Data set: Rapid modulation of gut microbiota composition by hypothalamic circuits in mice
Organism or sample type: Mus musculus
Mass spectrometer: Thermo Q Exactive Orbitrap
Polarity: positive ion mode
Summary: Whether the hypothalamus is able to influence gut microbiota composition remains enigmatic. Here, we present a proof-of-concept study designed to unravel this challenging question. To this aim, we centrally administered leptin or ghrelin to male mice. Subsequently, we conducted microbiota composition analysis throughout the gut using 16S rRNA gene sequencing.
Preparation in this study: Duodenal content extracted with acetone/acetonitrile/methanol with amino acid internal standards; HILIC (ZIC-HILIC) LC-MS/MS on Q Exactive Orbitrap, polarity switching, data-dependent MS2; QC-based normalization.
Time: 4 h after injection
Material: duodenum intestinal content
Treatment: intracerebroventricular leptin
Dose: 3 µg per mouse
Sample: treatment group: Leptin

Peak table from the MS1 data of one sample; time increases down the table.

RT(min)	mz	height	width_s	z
11.69	838.8384	8.2e5	16	-
11.69	226.9423	6.0e5	13	-
11.69	580.9042	5.1e5	16	-
11.69	296.9429	4.2e5	16	-
11.69	648.8915	3.4e5	16	-
11.69	146.0188	3.3e5	16	-
11.69	64.0291	2.7e5	19	-
11.69	105.0719	2.5e5	19	-
11.69	216.9226	2.2e5	19	-
11.69	64.0196	2.1e5	16	-
11.69	204.0355	1.9e5	16	-
11.69	158.9098	1.9e5	16	-
11.69	173.0434	1.9e5	19	-
11.69	105.0492	1.3e5	13	-
11.69	243.9415	1.1e5	22	-
11.69	357.3552	9.8e4	119	-
11.69	284.9097	9.5e4	16	-
11.69	872.8319	8.7e4	13	-
11.69	392.0344	8.7e4	13	-
11.69	73.7334	8.4e4	13	-
11.69	183.1128	7.2e4	141	-
11.69	64.0066	6.4e4	13	-
11.75	105.0464	6.2e5	22	-
11.75	170.0923	3.9e5	55	-
11.75	105.0477	2.3e5	16	-
11.75	146.1652	1.8e5	51	-
11.75	132.0084	1.4e5	22	-
11.75	377.3238	8.8e4	113	-
11.75	176.1072	6.3e4	22	-
11.75	147.0916	5.5e4	77	-
11.80	230.0955	1.4e6	13	-
11.80	252.0775	6.1e5	13	-
11.80	114.0622	3.6e5	29	-
11.80	175.9541	1.5e5	22	-
11.80	217.1045	1.2e5	35	-
11.80	137.0512	1.2e5	19	-
11.85	239.0133	6.7e4	13	-
11.91	79.0431	1.3e6	19	-
11.91	117.0658	1.0e6	22	-
11.91	77.0364	1.5e5	26	-
11.96	374.2030	4.5e5	13	-
11.96	396.1850	1.7e5	13	-
11.96	209.9458	6.4e4	48	-
12.02	177.0246	1.5e6	13	-
12.02	150.0137	1.1e6	16	-
12.02	110.0570	1.0e6	16	-
12.02	150.0759	6.0e5	22	-
12.02	191.1025	5.9e5	13	-
12.02	75.0634	4.8e5	13	-
12.02	166.0532	4.0e5	13	-
12.02	75.0571	3.6e5	13	-
12.02	83.0577	3.3e5	26	-
12.02	121.0760	2.7e5	13	-
12.02	87.0553	2.2e5	10	-
12.02	114.0724	2.1e5	16	-
12.02	109.0761	1.4e5	35	-
12.02	76.0424	1.3e5	16	-
12.02	135.0915	1.3e5	87	-
12.02	128.1070	1.3e5	928	-
12.02	118.0818	1.2e5	45	-
12.02	333.1764	1.0e5	16	-
12.02	125.1074	1.0e5	196	-
12.02	118.0749	9.1e4	84	-
12.02	154.0861	8.1e4	52	-
12.02	140.0704	6.9e4	32	-
12.02	127.1228	6.5e4	84	-
12.02	129.0740	5.9e4	29	-
12.02	166.0969	5.5e4	32	-
12.02	149.0596	5.5e4	39	-
12.02	208.1191	4.4e4	45	-
12.02	254.0689	4.0e4	16	-
12.07	100.0757	1.5e6	19	-
12.07	79.9897	1.2e6	13	-
12.07	203.1025	6.6e5	13	-
12.07	367.1431	6.6e5	16	-
12.07	88.0393	5.2e5	64	-
12.07	348.0699	2.0e5	42	-
12.07	347.1923	1.6e5	13	-
12.07	173.0209	1.3e5	13	-
12.07	147.0843	1.2e5	29	-
12.07	81.9879	1.1e5	154	-
12.07	123.0917	1.0e5	45	-
12.07	179.1035	9.9e4	45	-
12.07	123.0995	8.9e4	32	-
12.07	126.0219	8.7e4	64	-
12.07	154.0206	8.5e4	13	-
12.07	137.1073	6.3e4	71	-
12.07	117.0676	6.1e4	26	-
12.07	73.0842	6.0e4	170	-
12.07	167.1179	5.9e4	241	-
12.07	149.1073	4.7e4	26	-
12.07	174.1237	3.9e4	16	-
12.07	133.0737	3.8e4	16	-
12.12	139.0552	5.2e5	13	-
12.12	120.1018	3.9e5	42	-
12.12	178.0086	3.1e5	10	-
12.12	248.1237	1.6e5	10	-
12.12	216.9847	1.4e5	10	-
12.12	434.2238	9.2e4	16	-
12.12	369.2125	7.8e4	13	-
12.12	304.1498	7.3e4	13	-
12.12	190.1185	6.9e4	19	-
12.12	83.0520	4.7e4	26	-
12.12	503.5008	3.8e4	29	-
12.18	90.0581	2.5e5	22	-
12.18	132.1071	2.5e5	58	-
12.18	306.1291	1.5e5	13	-
12.18	132.1422	9.6e4	48	-
12.18	116.0749	7.4e4	35	-
12.18	87.0999	6.8e4	52	-
12.23	133.0317	4.8e5	48	-
12.23	244.1289	4.4e5	16	-
12.23	221.1130	3.7e5	13	-
12.23	152.0220	1.5e5	52	-
12.23	166.0805	1.2e5	71	-
12.23	166.0791	1.1e5	58	-
12.23	349.1711	9.9e4	16	-
12.23	148.9934	7.9e4	35	-
12.23	172.0966	5.0e4	32	-
12.28	173.0784	1.6e5	90	-
12.28	363.1873	1.1e5	16	-
12.28	142.1168	8.1e4	116	-
12.28	504.2808	6.8e4	16	-
12.28	200.1029	5.8e4	42	-
12.28	373.3136	5.0e4	84	-
12.28	109.0716	4.5e4	68	-
12.34	204.0978	5.7e5	13	-
12.34	253.1213	3.3e5	13	-
12.34	249.1078	1.7e5	13	-
12.34	180.9896	5.1e4	84	-
12.39	319.1608	6.3e5	19	-
12.39	437.1334	3.6e5	16	-
12.39	110.0575	1.8e5	36	-
12.39	532.3241	8.1e4	13	-
12.44	79.9897	1.1e6	26	-
12.44	141.1134	1.1e6	29	-
12.44	114.0619	4.9e5	32	-
12.44	205.0818	3.1e5	13	-
12.44	192.1018	2.8e5	23	-
12.44	107.9669	2.2e5	32	-
12.44	180.1018	2.0e5	16	-
12.44	190.1073	1.7e5	23	-
12.44	229.1545	1.6e5	26	-
12.44	173.0920	1.6e5	48	-
12.44	160.1332	8.3e4	116	-
12.44	425.2499	7.8e4	16	-
12.44	181.0720	7.2e4	48	-
12.44	782.5669	6.8e4	80	-
12.44	324.2892	6.7e4	100	-
12.44	245.1858	6.2e4	45	-
12.44	222.1486	6.0e4	42	-
12.44	83.0500	5.9e4	81	-
12.44	256.1752	5.8e4	84	-
12.44	533.3251	5.3e4	19	-
12.44	176.0739	5.3e4	42	-
12.44	100.0393	4.9e4	84	-
12.44	68.0496	4.7e4	96	-
12.44	166.1225	4.2e4	81	-
12.44	228.1340	3.7e4	42	-
12.44	126.1278	3.5e4	26	-
12.50	177.0869	1.8e6	16	1
12.50	146.0811	1.7e6	19	-
12.50	132.0656	8.8e5	26	-
12.50	121.0648	6.3e5	23	-
12.50	150.0759	5.2e5	13	-
12.50	177.1021	4.2e5	13	-
12.50	247.1650	4.0e5	19	-
12.50	230.1133	3.6e5	19	-
12.50	75.0634	2.8e5	13	-
12.50	121.0760	2.6e5	13	-
12.50	203.1390	2.4e5	26	-
12.50	430.3019	2.2e5	16	-
12.50	75.0571	2.2e5	13	-
12.50	103.0865	2.0e5	13	-
12.50	372.3104	1.9e5	231	-
12.50	407.2650	1.8e5	23	-
12.50	131.1179	1.8e5	42	-
12.50	89.0709	1.7e5	55	-
12.50	161.1072	1.7e5	192	-
12.50	360.1871	1.6e5	19	-
12.50	110.0592	1.6e5	61	-
12.50	229.1181	1.5e5	19	-
12.50	149.0743	1.4e5	19	-
12.50	302.0631	1.4e5	16	-
12.50	106.0685	1.4e5	19	-
12.50	141.0658	1.3e5	26	-
12.50	97.0760	1.2e5	112	-
12.50	152.0818	1.1e5	103	-
12.50	435.2709	1.1e5	10	-
12.50	130.1226	1.0e5	96	-
12.50	156.1383	1.0e5	379	-
12.50	155.0814	1.0e5	119	-
12.50	153.1021	9.4e4	180	-
12.50	151.0865	8.7e4	68	-
12.50	143.1179	8.1e4	55	-
12.50	145.0970	7.9e4	19	-
12.50	118.0651	7.5e4	55	-
12.50	182.1174	7.3e4	42	-
12.50	171.1127	7.0e4	87	-
12.50	204.1230	7.0e4	100	-
